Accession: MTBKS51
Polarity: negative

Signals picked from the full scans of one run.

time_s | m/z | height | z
1141 | 165.889 | 3.0e0 | -
1141 | 173.870 | 2.1e1 | -
1141 | 183.017 | 1.3e1 | -
1141 | 210.957 | 5.1e0 | -
1142 | 134.876 | 3.0e0 | -
1142 | 114.957 | 3.0e0 | -
1142 | 101.936 | 5.2e0 | -
1142 | 138.013 | 3.0e0 | -
1143 | 262.859 | 1.6e1 | -
1143 | 475.772 | 2.0e0 | -
1143 | 104.929 | 4.1e0 | -
1144 | 162.894 | 2.3e1 | -
1144 | 261.865 | 5.1e0 | -
1144 | 611.662 | 4.1e0 | -
1144 | 103.949 | 2.0e0 | -
1145 | 105.935 | 6.1e0 | -
1145 | 100.958 | 5.1e0 | -
1145 | 163.887 | 2.0e0 | -
1145 | 103.921 | 1.3e1 | -
1145 | 218.862 | 1.3e1 | -
1145 | 134.988 | 1.1e1 | -
1145 | 151.925 | 4.1e0 | -
1146 | 541.711 | 4.1e0 | -
1146 | 178.978 | 1.4e1 | -
1146 | 144.890 | 5.1e0 | -
1147 | 158.894 | 8.1e0 | -
1147 | 115.917 | 6.1e0 | -
1147 | 217.854 | 1.4e1 | -
1147 | 136.914 | 3.0e0 | -
1147 | 136.861 | 2.0e0 | -
1148 | 190.878 | 5.1e0 | -
1148 | 143.896 | 4.1e0 | -
1149 | 190.927 | 2.7e1 | -
1149 | 206.973 | 1.6e1 | -
1149 | 145.931 | 1.3e1 | -
1149 | 469.783 | 1.0e1 | -
1149 | 152.896 | 1.0e1 | -
1149 | 229.025 | 7.1e0 | -
1149 | 338.858 | 4.1e0 | -
1150 | 379.773 | 8.1e0 | -
1150 | 156.896 | 7.1e0 | -
1150 | 294.818 | 4.1e0 | -
1150 | 136.914 | 3.0e0 | -
1151 | 118.950 | 3.0e0 | -
1151 | 303.866 | 2.0e0 | -
1151 | 118.993 | 8.1e0 | -
1151 | 521.742 | 2.0e0 | -
1152 | 129.936 | 3.0e0 | -
1152 | 116.931 | 1.8e1 | -
1152 | 165.910 | 6.1e0 | -
1152 | 150.903 | 5.1e0 | -
1153 | 115.922 | 8.1e0 | -
1153 | 194.905 | 3.0e0 | -
1154 | 218.869 | 1.2e1 | -
1154 | 103.917 | 1.0e1 | -
1155 | 146.938 | 2.7e1 | -
1155 | 160.888 | 1.0e1 | -
1155 | 103.950 | 3.0e0 | -
1155 | 570.717 | 3.0e0 | -
1155 | 116.928 | 2.5e1 | -
1156 | 183.015 | 2.0e1 | -
1156 | 190.923 | 1.9e1 | -
1157 | 150.909 | 5.1e0 | -
1157 | 165.909 | 2.0e0 | -
1157 | 233.912 | 5.1e0 | -
1157 | 615.708 | 3.0e0 | -
1158 | 134.991 | 1.6e1 | -
1158 | 508.688 | 4.0e0 | -
1158 | 159.896 | 1.2e1 | -
1159 | 173.872 | 2.3e1 | -
1159 | 145.928 | 1.5e1 | -
1159 | 117.929 | 6.9e0 | -
1159 | 347.799 | 3.0e0 | -
1160 | 178.979 | 1.0e1 | -
1160 | 376.787 | 3.0e0 | -
1160 | 162.890 | 1.3e1 | -
1160 | 105.940 | 6.1e0 | -
1160 | 134.872 | 3.0e0 | -
1161 | 134.986 | 1.4e1 | -
1161 | 164.899 | 8.1e0 | -
1161 | 222.836 | 2.0e0 | -
1163 | 160.893 | 9.1e0 | -
1164 | 537.715 | 3.0e0 | -
1164 | 116.925 | 2.0e1 | -
1165 | 262.855 | 1.5e1 | -
1165 | 422.755 | 2.0e0 | -
1165 | 173.868 | 2.3e1 | -
1165 | 217.859 | 1.4e1 | -
1165 | 174.960 | 5.1e0 | -
1166 | 143.895 | 3.0e0 | -
1167 | 146.942 | 2.2e1 | -
1167 | 159.890 | 8.1e0 | -
